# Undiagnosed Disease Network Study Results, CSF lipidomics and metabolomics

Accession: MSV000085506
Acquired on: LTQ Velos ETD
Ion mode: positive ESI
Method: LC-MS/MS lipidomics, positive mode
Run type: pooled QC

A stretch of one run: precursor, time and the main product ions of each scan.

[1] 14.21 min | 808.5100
- 152.0070 9
- 153.0109 1
- 219.1747 5
- 220.1781 3
- 241.1567 5
- 242.1601 3
- 243.1632 1
- 370.1746 17
- 371.1777 16
- 372.1801 5
- 588.3427 4
- 589.3451 12
- 590.3478 10
- 808.5154 100

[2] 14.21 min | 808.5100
- 241.1392 6
- 242.1925 4
- 370.1920 36
- 371.1951 36
- 372.1885 10
- 588.4364 38
- 589.3934 100
- 590.3464 54

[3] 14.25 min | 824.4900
- 152.1533 2
- 152.8093 2
- 156.1199 2
- 177.2031 2
- 244.9632 2
- 255.8168 2
- 330.1055 3
- 465.1310 2
- 548.2691 3
- 549.2784 3
- 605.3388 5
- 767.4395 9
- 768.4456 12
- 824.4907 100

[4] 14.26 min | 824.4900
- 386.1085 1
- 387.1797 2
- 548.3606 1
- 549.3043 2
- 550.3221 1
- 604.3242 6
- 605.4005 17
- 606.3832 22
- 764.4579 1
- 766.4594 2
- 767.5002 19
- 768.4506 16
- 824.4980 100

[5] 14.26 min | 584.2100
- 237.0798 100
- 238.0803 31
- 239.0762 52
- 311.0985 6
- 312.0997 2
- 313.0958 6

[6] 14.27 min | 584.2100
- 237.0946 18
- 238.0976 7
- 239.0890 11
- 313.1440 2
- 371.1735 2
- 373.1056 4
- 533.6672 3
- 534.4465 19
- 535.1500 100

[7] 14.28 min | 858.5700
- 386.1247 3
- 422.0778 30
- 604.2580 19
- 622.4827 5
- 639.5473 7
- 640.2477 100
- 641.0417 2
- 773.2174 3
- 800.2471 4
- 822.4697 28
- 840.3893 17
- 841.4767 11

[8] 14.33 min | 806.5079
- 241.1211 3
- 370.1605 15
- 588.3383 34
- 806.5039 100

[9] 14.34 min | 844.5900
- 527.5350 7
- 626.3745 27
- 660.5330 6
- 662.3547 6
- 713.5857 5
- 744.9303 5
- 759.7104 11
- 760.4224 9
- 802.1221 6
- 806.2454 8
- 812.6060 5
- 818.2693 7
- 826.7477 12
- 844.5789 100

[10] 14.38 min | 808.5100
- 152.0070 8
- 153.0108 1
- 219.1745 5
- 220.1782 3
- 241.1570 4
- 242.1601 3
- 243.1642 1
- 370.1746 15
- 371.1777 15
- 372.1803 5
- 588.3433 3
- 589.3450 10
- 590.3475 9
- 808.5154 100

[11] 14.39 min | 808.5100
- 241.1832 8
- 242.1788 5
- 370.2021 40
- 371.1924 43
- 372.2597 16
- 588.4036 30
- 589.4193 100
- 590.3796 99

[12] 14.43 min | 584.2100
- 237.0798 100
- 238.0805 30
- 239.0764 52
- 311.0986 5
- 312.0990 3
- 313.0968 5
